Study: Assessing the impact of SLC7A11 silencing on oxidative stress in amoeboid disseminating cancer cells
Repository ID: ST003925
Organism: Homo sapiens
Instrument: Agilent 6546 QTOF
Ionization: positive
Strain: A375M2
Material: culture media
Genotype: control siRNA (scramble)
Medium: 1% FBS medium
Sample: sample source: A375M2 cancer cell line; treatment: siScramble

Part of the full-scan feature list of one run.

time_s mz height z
521 597.035 7.2e3 -
521 591.914 6.9e3 -
521 337.134 6.3e3 -
521 529.061 6.1e3 -
522 356.011 4.4e4 1
522 140.069 2.5e4 -
522 181.074 2.5e4 -
522 164.000 2.5e4 -
522 122.044 1.4e4 -
522 742.969 1.3e4 1
522 585.898 1.2e4 -
522 430.149 9.3e3 -
522 122.026 8.9e3 -
522 442.143 8.2e3 -
522 375.982 8.1e3 -
522 571.910 6.2e3 -
523 547.951 1.4e4 -
523 771.096 1.1e4 -
523 338.001 1.0e4 1
523 755.118 8.6e3 -
523 387.961 6.9e3 -
523 826.009 6.6e3 -
524 249.059 3.4e4 1
524 122.070 2.7e4 -
524 541.210 2.3e4 1
524 562.089 1.8e4 1
524 416.087 8.6e3 -
524 253.109 7.5e3 -
525 384.137 4.3e4 1
525 557.186 1.5e4 -
525 614.023 9.0e3 -
525 645.074 6.2e3 -
525 374.909 6.1e3 -
526 623.092 1.6e4 1
526 594.966 1.5e4 1
526 651.218 1.5e4 -
526 431.164 1.4e4 1
526 576.077 1.2e4 1
526 206.109 1.0e4 -
526 635.240 1.0e4 1
526 678.173 9.7e3 1
526 604.203 8.9e3 -
526 588.224 7.3e3 1
526 639.194 7.2e3 -
526 607.114 7.0e3 -
526 417.096 6.5e3 -
526 374.914 6.5e3 -
527 141.056 4.0e4 -
527 103.053 3.9e4 1
527 105.069 2.6e4 1
527 140.048 2.2e4 -
527 447.130 1.9e4 1
527 105.043 1.7e4 -
527 147.070 1.4e4 -
527 119.075 1.1e4 -
527 1031.268 9.4e3 1
527 122.035 9.2e3 -
527 104.048 8.9e3 -
527 114.045 8.8e3 -
527 157.074 7.7e3 -
527 114.033 6.2e3 -
528 419.004 3.4e4 1
528 261.142 3.0e4 1
528 243.041 2.2e4 1
528 283.124 1.1e4 -
528 244.115 1.1e4 -
528 102.045 1.0e4 -
528 295.126 1.0e4 -
528 106.064 9.4e3 -
528 198.111 9.2e3 -
528 155.059 7.5e3 -
528 440.985 7.3e3 -
529 958.392 1.1e4 2
529 130.049 9.3e3 -
529 385.314 8.4e3 -
529 456.952 7.7e3 -
531 360.163 3.5e4 1
531 394.702 1.8e4 2
531 428.150 1.7e4 1
531 443.319 1.5e4 -
531 289.086 1.4e4 1
531 419.224 1.3e4 -
531 327.034 9.8e3 -
531 502.996 8.9e3 -
531 788.398 8.4e3 -
531 405.124 7.9e3 1
531 235.117 7.9e3 -
532 213.122 2.7e4 -
532 311.068 2.4e4 1
532 302.147 1.3e4 -
532 319.133 9.5e3 -
533 438.144 2.4e4 1
533 316.209 2.4e4 1
533 209.126 1.6e4 -
533 357.069 1.1e4 -
533 148.074 7.1e3 -
533 324.128 6.8e3 -
534 352.145 9.6e3 -
534 716.208 7.4e3 -
535 141.064 4.4e4 -
535 507.226 3.8e4 1
535 198.951 3.3e4 -
535 793.320 3.0e4 1
535 699.165 2.5e4 1
535 101.070 2.5e4 -
535 179.116 2.5e4 -
535 529.210 2.4e4 1
535 787.308 2.2e4 1
535 113.070 2.2e4 -
535 311.106 2.1e4 1
535 441.063 2.0e4 1
535 169.095 2.0e4 -
535 765.327 2.0e4 -
535 110.059 1.8e4 -
535 721.143 1.8e4 1
535 809.290 1.7e4 1
535 494.988 1.5e4 1
535 162.049 1.4e4 -
535 303.069 1.3e4 -
535 267.062 1.3e4 -
535 225.121 1.1e4 -
535 115.085 1.1e4 -
535 327.083 1.1e4 -
535 152.069 9.7e3 -
535 463.045 9.4e3 1
535 743.126 9.3e3 -
535 197.378 9.2e3 -
535 197.395 8.8e3 -
535 125.070 8.3e3 -
535 913.073 7.8e3 -
535 182.104 7.7e3 -
535 485.037 7.5e3 -
535 422.174 7.0e3 1
535 771.330 6.7e3 -
535 197.429 6.5e3 -
535 676.963 6.4e3 -
535 411.035 6.2e3 -
536 479.022 3.5e4 1
536 155.080 2.7e4 -
536 545.185 1.9e4 1
536 633.003 1.7e4 1
536 443.053 1.6e4 -
536 654.983 1.2e4 1
536 197.362 1.1e4 3
536 815.307 1.1e4 1
536 501.004 1.0e4 -
536 737.111 9.3e3 -
536 108.080 8.5e3 -
536 127.121 8.4e3 -
536 201.122 7.5e3 -
536 142.085 7.2e3 -
537 128.069 9.2e3 -
537 670.950 8.4e3 -
537 349.065 7.8e3 -
537 497.187 6.8e3 -
538 119.015 6.2e3 -
539 444.184 1.7e4 1
539 171.111 1.1e4 -
539 126.935 7.0e3 -
539 308.192 6.8e3 -
539 212.145 6.4e3 -
540 680.188 2.0e4 -
540 218.938 1.2e4 -
540 122.070 1.1e4 -
540 246.932 1.0e4 -
540 200.927 6.7e3 -
540 566.841 6.5e3 -
540 298.164 6.2e3 -
541 180.928 1.3e4 -
541 123.078 9.5e3 -
541 434.842 8.2e3 -
541 117.930 7.8e3 -
542 176.969 2.9e4 -
542 102.924 2.8e4 -
542 116.940 2.5e4 -
542 438.137 1.7e4 -
542 198.939 1.6e4 -
542 428.825 1.5e4 -
542 218.887 1.1e4 -
542 376.890 7.4e3 -
542 302.889 6.3e3 -
543 236.898 3.1e4 -
543 390.879 3.1e4 -
543 164.984 1.4e4 -
543 450.154 1.4e4 -
543 298.868 1.2e4 -
543 223.140 1.2e4 -
543 694.861 1.1e4 2
543 694.609 9.1e3 2
543 258.880 6.8e3 -
543 374.902 6.6e3 -
544 211.142 4.5e4 -
544 136.049 3.4e4 1
544 140.949 9.2e3 -
544 244.152 6.2e3 -
544 599.385 6.2e3 -
545 134.095 1.4e4 -
546 120.080 3.5e4 -
546 406.169 2.6e4 -
546 561.516 6.7e3 -
